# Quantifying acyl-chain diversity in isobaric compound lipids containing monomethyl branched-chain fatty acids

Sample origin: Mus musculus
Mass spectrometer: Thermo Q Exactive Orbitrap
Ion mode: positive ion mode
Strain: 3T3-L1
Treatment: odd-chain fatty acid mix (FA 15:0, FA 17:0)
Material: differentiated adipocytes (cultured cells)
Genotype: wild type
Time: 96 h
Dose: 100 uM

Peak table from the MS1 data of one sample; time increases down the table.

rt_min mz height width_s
28.32 892.866 1.0e6 14
28.32 605.550 5.4e5 10
28.32 920.898 4.5e5 7
28.32 885.767 3.9e5 10
28.34 869.792 3.0e6 9
28.34 847.811 1.2e6 9
28.34 934.916 9.5e5 9
28.34 577.554 7.7e5 9
28.34 948.931 6.6e5 8
28.34 991.866 3.8e5 11
28.35 964.926 5.7e5 9
28.35 906.885 4.3e5 9
28.36 986.910 2.7e6 12
28.36 899.803 1.2e6 9
28.36 978.941 5.1e5 9
28.36 950.905 4.4e5 9
28.38 577.519 4.7e5 13
28.39 876.838 6.0e5 9
28.43 1030.973 5.1e5 10
28.43 1044.988 3.6e5 10
28.45 965.850 1.0e6 11
28.48 843.777 3.4e6 8
28.48 551.539 2.5e6 7
28.48 821.795 1.9e6 8
28.48 579.534 1.1e6 8
28.48 867.855 7.2e5 8
28.48 880.868 6.0e5 8
28.48 859.751 5.7e5 7
28.49 908.900 1.4e6 8
28.49 886.836 1.3e6 7
28.49 579.570 1.2e6 8
28.49 922.915 9.4e5 8
28.49 551.505 7.2e5 9
28.49 894.885 7.1e5 7
28.49 613.570 6.1e5 7
28.49 593.586 4.5e5 10
28.51 820.738 3.7e6 4
28.51 848.769 3.7e6 5
28.51 850.784 3.3e6 5
28.51 836.769 2.5e6 5
28.51 834.754 2.2e6 4
28.51 808.738 2.1e6 4
28.51 824.768 2.0e6 5
28.51 876.800 1.8e6 5
28.51 862.785 1.6e6 5
28.51 794.722 1.5e6 5
28.51 846.754 1.4e6 4
28.51 864.799 1.2e6 7
28.51 810.753 1.1e6 5
28.51 878.814 1.1e6 5
28.51 806.723 1.1e6 4
28.51 818.723 1.0e6 4
28.51 796.737 8.2e5 9
28.51 874.785 7.8e5 7
28.51 792.707 7.6e5 5
28.51 890.815 6.7e5 5
28.51 832.738 6.2e5 4
28.51 760.584 5.4e5 4
28.51 904.829 5.0e5 13
28.51 780.707 4.8e5 4
28.51 593.549 4.0e5 8
28.51 861.772 4.0e5 5
28.51 732.552 3.9e5 4
28.51 906.844 3.9e5 13
28.51 902.816 3.7e5 5
28.52 850.822 5.4e5 7
28.55 369.351 1.7e6 6
28.58 916.869 6.5e5 10
28.60 904.869 1.0e6 13
28.67 806.723 7.6e5 6
28.69 822.754 3.2e6 6
28.69 848.769 2.7e6 6
28.69 850.785 2.6e6 6
28.69 820.738 2.5e6 6
28.69 836.769 1.9e6 6
28.69 834.754 1.5e6 6
28.69 808.738 1.4e6 6
28.69 876.801 1.3e6 6
28.69 794.723 1.2e6 6
28.69 862.785 1.1e6 6
28.69 846.754 9.4e5 6
28.69 864.799 9.2e5 6
28.69 810.752 7.6e5 6
28.69 874.785 7.3e5 6
28.69 796.737 6.8e5 6
28.69 818.723 5.9e5 6
28.69 890.815 5.7e5 5
28.69 792.707 5.5e5 5
28.69 879.818 4.3e5 8
28.69 892.830 4.3e5 6
28.69 904.830 4.1e5 6
28.69 860.769 4.0e5 5
28.69 832.738 3.5e5 6
28.69 780.707 3.5e5 6
28.70 523.508 4.5e5 9
28.71 605.586 4.4e5 12
28.74 940.838 5.7e5 22
28.74 591.570 4.0e5 12
28.75 879.857 2.1e6 11
28.75 1000.926 5.8e5 11
